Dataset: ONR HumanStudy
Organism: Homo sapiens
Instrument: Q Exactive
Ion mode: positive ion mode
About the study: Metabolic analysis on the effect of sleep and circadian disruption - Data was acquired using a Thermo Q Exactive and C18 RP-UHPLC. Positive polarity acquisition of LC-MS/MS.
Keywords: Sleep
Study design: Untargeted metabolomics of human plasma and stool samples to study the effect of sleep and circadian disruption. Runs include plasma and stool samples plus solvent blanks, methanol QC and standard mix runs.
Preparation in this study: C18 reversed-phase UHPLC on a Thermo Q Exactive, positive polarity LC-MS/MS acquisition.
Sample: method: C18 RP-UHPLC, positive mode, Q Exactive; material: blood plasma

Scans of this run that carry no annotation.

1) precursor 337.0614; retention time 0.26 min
80.9479;339 | 82.9449;264 | 90.9765;91 | 96.9217;644 | 132.0032;172 | 140.0682;91 | 203.0766;142 | 204.0242;271 | 279.0553;151 | 337.0609;1000

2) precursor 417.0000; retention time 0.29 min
96.9216;34 | 112.8956;34 | 199.9906;290 | 255.0320;99 | 269.0477;49 | 323.0192;66 | 337.0350;60 | 359.0431;90 | 381.0252;1000 | 382.0281;116

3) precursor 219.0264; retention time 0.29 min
80.9479;150 | 82.9449;1000 | 85.0284;219 | 90.9766;383 | 159.0524;87 | 160.0342;75 | 162.0499;651 | 172.9525;97 | 177.0609;112 | 203.0537;103

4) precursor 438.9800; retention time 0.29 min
62.9821;38 | 80.9479;86 | 112.8956;23 | 154.9689;26 | 199.9905;50 | 207.0143;24 | 255.0322;22 | 381.0239;142 | 403.0072;1000 | 404.0105;109

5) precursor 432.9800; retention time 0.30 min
80.9479;104 | 82.9449;36 | 112.8956;39 | 135.0029;47 | 337.0611;93 | 359.0428;57 | 375.0174;24 | 396.9984;1000 | 398.0015;114 | 398.9982;56

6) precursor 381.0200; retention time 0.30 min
62.9820;128 | 80.9479;245 | 82.9449;143 | 162.0499;175 | 164.9298;145 | 199.9906;625 | 203.0525;940 | 255.0322;212 | 323.0194;167 | 381.0251;1000

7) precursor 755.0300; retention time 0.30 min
80.9486;139 | 96.9217;250 | 112.8956;888 | 114.8930;361 | 203.0556;176 | 315.0790;1000 | 337.0672;132 | 381.0330;127 | 397.0026;158 | 403.0078;190

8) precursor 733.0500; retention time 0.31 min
96.9219;111 | 112.8957;448 | 114.8931;139 | 315.0790;1000 | 337.0610;115 | 353.0361;250 | 359.0429;155 | 375.0164;242 | 396.9988;247 | 733.0507;108

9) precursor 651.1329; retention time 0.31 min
182.0424;24 | 269.0476;62 | 287.0579;28 | 315.0787;1000 | 316.0822;136 | 359.0431;467 | 360.0463;60

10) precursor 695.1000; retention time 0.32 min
199.9907;104 | 204.0242;137 | 269.0477;208 | 287.0585;107 | 315.0793;583 | 337.0611;635 | 359.0432;1000 | 360.0462;129 | 403.0074;237 | 695.0964;123

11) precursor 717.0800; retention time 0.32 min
199.9905;198 | 269.0525;143 | 315.0793;1000 | 331.0582;118 | 337.0669;166 | 359.0436;449 | 375.0207;121 | 381.0254;656 | 403.0070;252 | 717.0771;128

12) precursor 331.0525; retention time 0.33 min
56.9651;57 | 164.9325;24 | 199.0753;42 | 225.0544;111 | 243.0646;106 | 269.0441;53 | 287.0540;152 | 288.0625;23 | 305.0643;62 | 331.0528;1000

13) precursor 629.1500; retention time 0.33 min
203.0767;31 | 204.0242;66 | 247.0658;23 | 279.0554;36 | 315.0786;135 | 337.0609;1000 | 338.0641;131

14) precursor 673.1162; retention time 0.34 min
199.9906;86 | 204.0243;80 | 279.0557;37 | 315.0786;599 | 316.0822;89 | 337.0612;1000 | 338.0642;126 | 381.0251;538 | 382.0278;74 | 673.1147;53

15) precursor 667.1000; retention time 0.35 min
176.0683;25 | 315.0787;444 | 316.0816;54 | 331.0530;150 | 353.0399;27 | 374.9465;27 | 375.0143;1000 | 376.0172;99 | 377.0145;37

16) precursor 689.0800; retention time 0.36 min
176.0672;35 | 315.0788;1000 | 316.0821;147 | 316.1385;48 | 331.0582;37 | 337.0671;105 | 353.0350;927 | 354.0446;88 | 355.0407;34 | 396.9971;469

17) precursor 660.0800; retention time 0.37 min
182.0449;29 | 258.1364;35 | 276.1434;119 | 294.1587;27 | 315.0787;1000 | 316.0817;134 | 316.1411;44 | 369.0019;135

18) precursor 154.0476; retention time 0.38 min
67.0545;32 | 72.9372;34 | 83.0492;34 | 95.0603;76 | 110.0712;1000 | 113.9637;61 | 126.0552;38 | 131.0107;39 | 131.9742;40 | 154.0495;917

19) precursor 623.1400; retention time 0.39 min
225.0542;102 | 243.0650;177 | 269.0488;84 | 287.0540;344 | 288.0605;23 | 305.0650;194 | 315.0850;49 | 331.0441;1000 | 332.0478;117 | 349.0597;46

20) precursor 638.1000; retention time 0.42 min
132.0657;348 | 160.0603;1000 | 161.0650;82 | 165.0348;26 | 210.0527;50 | 293.0972;604 | 294.1046;87 | 359.0486;23 | 404.1718;23 | 447.8681;26

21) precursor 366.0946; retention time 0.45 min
188.0701;157 | 200.1483;129 | 230.0808;150 | 239.0086;317 | 247.1077;143 | 251.9800;124 | 264.9875;731 | 280.0116;117 | 324.0005;605 | 366.0943;1000

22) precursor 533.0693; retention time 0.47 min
210.0531;68 | 222.0459;69 | 251.9824;71 | 264.9875;489 | 280.0128;72 | 324.0008;1000 | 353.0315;141 | 367.9983;265 | 369.0029;132 | 369.1178;147

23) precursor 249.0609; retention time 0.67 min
84.9603;18 | 116.0717;30 | 117.9888;18 | 185.9294;26 | 188.0731;21 | 203.9381;213 | 208.9444;165 | 226.9541;352 | 230.1423;82 | 249.0606;1000

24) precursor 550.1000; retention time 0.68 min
112.0995;97 | 146.0600;172 | 159.0928;25 | 188.0706;1000 | 189.0767;146 | 205.0972;347 | 206.1022;27 | 302.0242;80 | 346.0154;85 | 347.0200;30

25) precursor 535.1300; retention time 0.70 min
188.0728;70 | 225.0575;229 | 243.0688;232 | 249.0639;73 | 269.0469;87 | 287.0595;456 | 305.0687;178 | 331.0441;1000 | 332.0512;112 | 418.1361;58

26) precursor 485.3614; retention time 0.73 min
102.0912;1000 | 103.0946;62 | 129.8726;67 | 184.1720;324 | 246.7637;81 | 272.3268;74 | 294.2241;70 | 485.3582;732

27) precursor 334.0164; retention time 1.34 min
178.0189;116 | 180.0348;85 | 206.0139;118 | 224.0225;889 | 232.9291;121 | 242.0352;93 | 287.9837;1000 | 288.9902;76 | 289.9845;88 | 305.9996;328

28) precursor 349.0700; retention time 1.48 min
97.9917;110 | 116.0027;95 | 134.0128;150 | 203.0815;445 | 204.0888;107 | 206.0519;245 | 259.0750;1000 | 260.0607;118 | 260.0844;124 | 277.0848;605

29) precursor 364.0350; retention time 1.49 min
57.0704;115 | 149.0248;60 | 189.8182;55 | 219.0355;93 | 259.0787;97 | 262.9944;63 | 274.0393;1000 | 275.0461;192 | 277.0894;63 | 352.4376;46

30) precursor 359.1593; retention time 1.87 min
102.0922;91 | 146.1189;72 | 266.1167;144 | 267.1179;172 | 282.1115;1000 | 283.1147;214 | 285.1220;276 | 286.1314;90 | 296.1262;128 | 359.1588;168

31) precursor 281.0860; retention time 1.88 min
108.0443;435 | 124.0869;904 | 125.0906;355 | 156.0113;307 | 157.0147;284 | 158.0066;426 | 204.0437;607 | 205.0468;699 | 206.0389;1000 | 281.0863;844

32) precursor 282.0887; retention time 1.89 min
92.0493;154 | 108.0443;324 | 124.0870;666 | 125.0906;178 | 158.0066;454 | 159.0105;106 | 205.0468;134 | 206.0388;1000 | 207.0424;229 | 282.0893;412

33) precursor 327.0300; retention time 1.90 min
181.0172;444 | 199.0278;848 | 200.0319;87 | 217.0382;134 | 244.9788;141 | 262.9889;1000 | 263.9921;98 | 280.9993;872 | 286.0044;175 | 304.0154;124

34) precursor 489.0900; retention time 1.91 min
94.0648;68 | 119.0605;73 | 124.0883;53 | 204.0434;101 | 212.1182;1000 | 213.1243;63 | 279.0901;226 | 301.0718;739 | 302.0748;130 | 303.0739;44

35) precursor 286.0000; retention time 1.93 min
181.0198;431 | 183.0353;90 | 184.0063;46 | 199.0278;1000 | 200.0341;91 | 217.0416;146 | 244.9826;111 | 262.9889;757 | 280.9994;688 | 282.0060;86

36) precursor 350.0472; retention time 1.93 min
181.0171;323 | 199.0277;724 | 217.0380;95 | 244.9785;136 | 262.9889;1000 | 280.9991;944 | 282.0022;87 | 286.0044;283 | 299.0107;80 | 304.0154;169

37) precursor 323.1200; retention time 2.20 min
56.0134;465 | 58.9446;373 | 81.0705;690 | 102.0921;499 | 123.1179;1000 | 288.0248;599 | 296.1470;493 | 301.8988;558

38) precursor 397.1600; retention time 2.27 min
361.1823;40 | 397.1597;1000

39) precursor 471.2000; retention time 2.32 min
108.0444;33 | 113.0221;13 | 156.0134;9 | 156.0766;50 | 218.0249;8 | 311.0797;35 | 353.0915;18 | 435.2198;72 | 436.2232;16 | 471.1968;1000

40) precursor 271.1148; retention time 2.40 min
271.1145;1000

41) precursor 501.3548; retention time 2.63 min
81.0704;24 | 84.0814;26 | 102.0913;1000 | 103.0953;28 | 118.0876;87 | 123.1169;121 | 128.1082;32 | 184.1713;24 | 501.3534;356

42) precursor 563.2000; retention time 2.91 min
89.0605;96 | 104.8901;21 | 133.0869;37 | 138.0402;21 | 224.8536;21 | 270.0862;21 | 389.2357;45 | 527.2300;73 | 531.4916;22 | 563.1993;1000

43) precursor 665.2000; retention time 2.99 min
279.1113;20 | 301.1213;24 | 323.0996;118 | 333.0246;49 | 333.0618;1000 | 334.0647;177 | 335.0620;21 | 355.0516;70 | 355.1262;87

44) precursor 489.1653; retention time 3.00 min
89.0600;49 | 102.0922;29 | 133.0872;26 | 135.1187;22 | 183.0005;22 | 274.0248;22 | 295.2082;50 | 313.2198;27 | 453.1921;48 | 489.1630;1000

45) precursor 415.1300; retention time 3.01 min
123.1181;243 | 202.0919;56 | 202.1102;223 | 230.9584;55 | 249.1468;54 | 347.8594;155 | 365.8746;68 | 375.8577;105 | 393.8644;66 | 415.1257;1000

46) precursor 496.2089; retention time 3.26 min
166.0885;197 | 194.0825;89 | 243.1122;537 | 244.1190;156 | 255.1120;381 | 285.1220;646 | 286.1297;186 | 301.1219;249 | 303.1331;1000 | 304.1406;259

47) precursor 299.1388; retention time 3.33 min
57.0707;51 | 58.0659;159 | 109.1020;55 | 123.1180;54 | 202.1096;49 | 208.0777;65 | 239.1189;58 | 240.1288;51 | 271.1474;82 | 299.1431;1000

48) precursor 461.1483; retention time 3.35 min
112.9918;35 | 119.0872;63 | 131.0032;80 | 149.0135;40 | 225.0459;44 | 341.1055;274 | 342.1148;77 | 415.0912;39 | 415.1430;1000 | 416.1466;277

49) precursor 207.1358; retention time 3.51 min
84.9597;1000 | 102.9702;243 | 115.9642;24 | 120.9809;97 | 125.9863;175 | 143.9970;517 | 162.0072;47 | 184.9696;22 | 203.9386;43 | 207.1388;45

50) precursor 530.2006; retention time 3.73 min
154.9320;116 | 172.9427;421 | 190.9532;342 | 195.9588;286 | 213.9691;249 | 407.1194;131 | 425.1303;348 | 426.1338;98 | 443.1409;1000 | 444.1442;283

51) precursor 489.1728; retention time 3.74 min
154.9330;101 | 172.9427;254 | 190.9536;198 | 213.9718;100 | 345.1775;101 | 363.1888;111 | 407.1263;179 | 425.1294;323 | 443.1409;1000 | 444.1431;282

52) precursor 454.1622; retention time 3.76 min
81.0705;31 | 123.1176;62 | 142.9386;1000 | 202.1087;33 | 253.1985;33 | 413.1418;39 | 413.2679;38 | 414.2747;23 | 432.2752;22

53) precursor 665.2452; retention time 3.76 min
101.0234;210 | 188.0707;765 | 205.0973;314 | 233.0914;480 | 269.0919;193 | 315.1011;950 | 315.1381;1000 | 316.1419;217 | 333.1078;248 | 443.1465;313

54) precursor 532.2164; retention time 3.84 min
89.0605;97 | 154.9321;257 | 172.9427;1000 | 190.9533;894 | 195.9588;901 | 213.9692;712 | 427.1458;266 | 445.1572;712 | 446.1605;172 | 486.1834;183

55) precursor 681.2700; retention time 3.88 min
152.0705;239 | 202.1105;49 | 219.2047;39 | 298.1322;44 | 299.1380;1000 | 300.1476;220 | 301.1548;58 | 429.1652;297 | 430.1727;59

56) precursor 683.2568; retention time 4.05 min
172.0778;284 | 215.0849;317 | 229.1007;294 | 300.1470;271 | 315.1017;1000 | 315.1357;239 | 316.1046;248 | 317.1190;311 | 333.1497;358 | 511.2090;289

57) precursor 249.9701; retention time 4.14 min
93.0707;75 | 121.1024;84 | 165.0563;38 | 185.9277;241 | 203.9383;590 | 208.9437;594 | 209.9463;44 | 226.9339;44 | 226.9543;1000 | 227.9551;120

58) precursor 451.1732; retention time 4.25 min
81.0705;19 | 84.0813;7 | 123.1180;19 | 202.1103;11 | 206.0498;5 | 250.0264;5 | 442.4259;6 | 447.3618;6 | 451.1729;1000

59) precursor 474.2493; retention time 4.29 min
69.0337;155 | 111.0454;58 | 119.0856;1000 | 120.0890;119 | 129.0549;113 | 133.0650;227 | 135.0806;148 | 147.0652;188 | 295.1226;63 | 429.1989;54

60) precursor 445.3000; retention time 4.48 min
99.0446;38 | 99.0812;40 | 119.0855;204 | 133.0648;1000 | 135.0813;45 | 253.1947;200 | 254.2014;39 | 271.2094;135 | 426.3210;43 | 445.2997;37

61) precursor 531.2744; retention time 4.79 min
118.0862;45 | 119.0855;1000 | 120.0888;105 | 133.0648;127 | 135.0804;20

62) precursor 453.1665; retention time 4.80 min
104.1080;6 | 119.0866;19 | 184.0757;9 | 202.1102;6 | 453.1669;1000

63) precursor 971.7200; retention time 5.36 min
86.0965;449 | 104.1069;1000 | 146.9835;395 | 184.0737;609 | 264.2722;380 | 487.2872;268 | 546.3624;292

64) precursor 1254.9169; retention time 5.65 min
57.0706;43 | 81.0706;47 | 86.0964;463 | 95.0864;48 | 146.9818;932 | 184.0733;1000 | 185.0793;56 | 625.5176;76 | 749.5198;39 | 808.5993;39

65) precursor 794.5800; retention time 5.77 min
60.0811;26 | 86.0964;182 | 124.9999;54 | 146.9817;126 | 184.0733;1000 | 185.0769;47

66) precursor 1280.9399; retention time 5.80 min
81.0704;45 | 86.0964;574 | 91.9231;36 | 95.0862;37 | 146.9818;996 | 184.0734;1000 | 185.0787;45 | 645.4896;40 | 646.4963;44 | 958.0596;37

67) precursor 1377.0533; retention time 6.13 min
71.0862;45 | 81.0708;36 | 86.0964;384 | 95.0863;38 | 146.9819;1000 | 184.0733;366 | 597.4941;65 | 780.5572;68 | 836.0914;32 | 966.6458;36

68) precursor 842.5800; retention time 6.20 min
57.0705;34 | 83.0859;27 | 86.0963;446 | 95.0861;26 | 97.1017;25 | 125.0009;39 | 146.9817;464 | 184.0734;1000 | 185.0792;46 | 779.2722;25

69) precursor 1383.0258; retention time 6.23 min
67.0548;41 | 83.0858;34 | 86.0964;514 | 95.0859;43 | 146.9817;1000 | 184.0732;177 | 621.4950;132 | 622.4958;45 | 745.4864;33 | 1145.5085;30

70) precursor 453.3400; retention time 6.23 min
157.1333;31 | 187.0366;1000 | 188.0421;69 | 409.1008;40 | 453.3357;341

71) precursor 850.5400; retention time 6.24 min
71.0735;46 | 83.0860;39 | 86.0964;561 | 95.0861;39 | 146.9816;895 | 184.0733;1000 | 185.0786;51 | 599.5133;49 | 782.5815;54 | 783.5789;39

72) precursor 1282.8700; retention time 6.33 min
81.0706;34 | 86.0965;404 | 125.0014;40 | 146.9817;657 | 184.0734;1000 | 469.9930;32 | 602.7626;33 | 625.5251;46 | 808.5675;36 | 1120.1212;36

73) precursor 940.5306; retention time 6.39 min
71.0861;42 | 86.0964;565 | 146.9817;1000 | 184.0752;36 | 313.2764;48 | 466.5383;47 | 621.4860;230 | 622.4983;118 | 745.4913;59 | 804.5671;161

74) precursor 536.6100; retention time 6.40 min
57.0705;44 | 142.9083;34 | 178.8141;36 | 281.2976;43 | 282.2828;151 | 284.3347;35 | 299.3088;52 | 441.2207;50 | 497.2804;316 | 536.6144;1000

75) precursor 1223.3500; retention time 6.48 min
57.0703;33 | 71.0861;44 | 86.0963;514 | 146.9817;1000 | 184.0761;285 | 313.6598;42 | 338.4158;33 | 621.4873;41 | 976.5317;37 | 1113.8641;38

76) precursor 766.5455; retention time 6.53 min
57.0707;35 | 71.0864;33 | 85.1020;23 | 86.0964;194 | 95.0865;26 | 125.0013;35 | 146.9818;235 | 184.0504;30 | 184.0733;1000 | 583.4818;32

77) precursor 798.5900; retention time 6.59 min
60.0815;31 | 86.0963;185 | 124.9997;42 | 146.9816;100 | 184.0504;32 | 184.0732;1000 | 185.0771;59 | 198.0918;29 | 264.2678;74

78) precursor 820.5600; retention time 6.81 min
57.0702;26 | 60.0811;26 | 71.0731;25 | 86.0964;362 | 95.0853;26 | 124.9997;34 | 146.9817;248 | 162.9555;132 | 184.0733;1000 | 185.0770;45

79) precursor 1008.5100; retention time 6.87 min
57.0706;44 | 81.0704;46 | 86.0964;513 | 95.0861;45 | 146.9818;1000 | 621.4927;86 | 622.4963;148 | 745.4932;46 | 804.5715;75 | 927.7598;44

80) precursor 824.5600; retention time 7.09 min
71.0734;23 | 81.0703;28 | 86.0963;366 | 125.0008;61 | 146.9818;261 | 162.9568;57 | 184.0732;1000 | 185.0789;78

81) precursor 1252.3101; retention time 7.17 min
86.0963;548 | 95.0858;50 | 146.9818;1000 | 184.0759;170 | 198.0913;47 | 276.8449;47 | 317.9879;55 | 545.7631;47 | 677.9647;49 | 1169.8765;49

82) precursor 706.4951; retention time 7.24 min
383.1401;332 | 439.2029;588 | 440.2065;199 | 495.2657;1000 | 496.2690;321 | 551.3284;514 | 552.3319;190 | 607.3897;477 | 608.3935;231 | 663.4522;263

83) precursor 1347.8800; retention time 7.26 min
86.0964;616 | 87.9165;69 | 130.1273;73 | 146.9818;832 | 172.1264;73 | 282.7513;82 | 509.7865;88 | 685.4349;1000 | 686.4394;493 | 1265.9178;106

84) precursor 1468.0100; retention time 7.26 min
81.0705;46 | 86.0964;567 | 95.0863;47 | 119.0864;36 | 146.9817;1000 | 184.0748;37 | 621.4961;131 | 745.4878;37 | 804.5518;58 | 805.5726;36

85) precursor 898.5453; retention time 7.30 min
67.0548;44 | 69.0705;36 | 86.0963;509 | 109.1017;36 | 146.9817;1000 | 184.0761;94 | 647.5042;144 | 648.5132;94 | 649.5193;44 | 830.5679;41

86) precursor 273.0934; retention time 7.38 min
87.0444;21 | 106.0871;14 | 150.1035;19 | 273.0937;1000

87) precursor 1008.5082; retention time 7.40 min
57.0705;40 | 67.0549;47 | 86.0964;530 | 95.0861;45 | 146.9818;1000 | 313.2762;50 | 599.5185;39 | 621.4874;248 | 755.5432;51 | 804.5637;43

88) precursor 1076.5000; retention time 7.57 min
71.0736;55 | 86.0963;508 | 146.9815;1000 | 353.7715;57 | 445.9554;61 | 621.4966;232 | 622.4980;88

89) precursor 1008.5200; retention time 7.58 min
81.0702;43 | 86.0963;409 | 95.0862;39 | 146.9819;1000 | 226.9301;36 | 388.1178;38 | 621.4944;145 | 622.4967;59 | 702.1465;36 | 804.5657;59
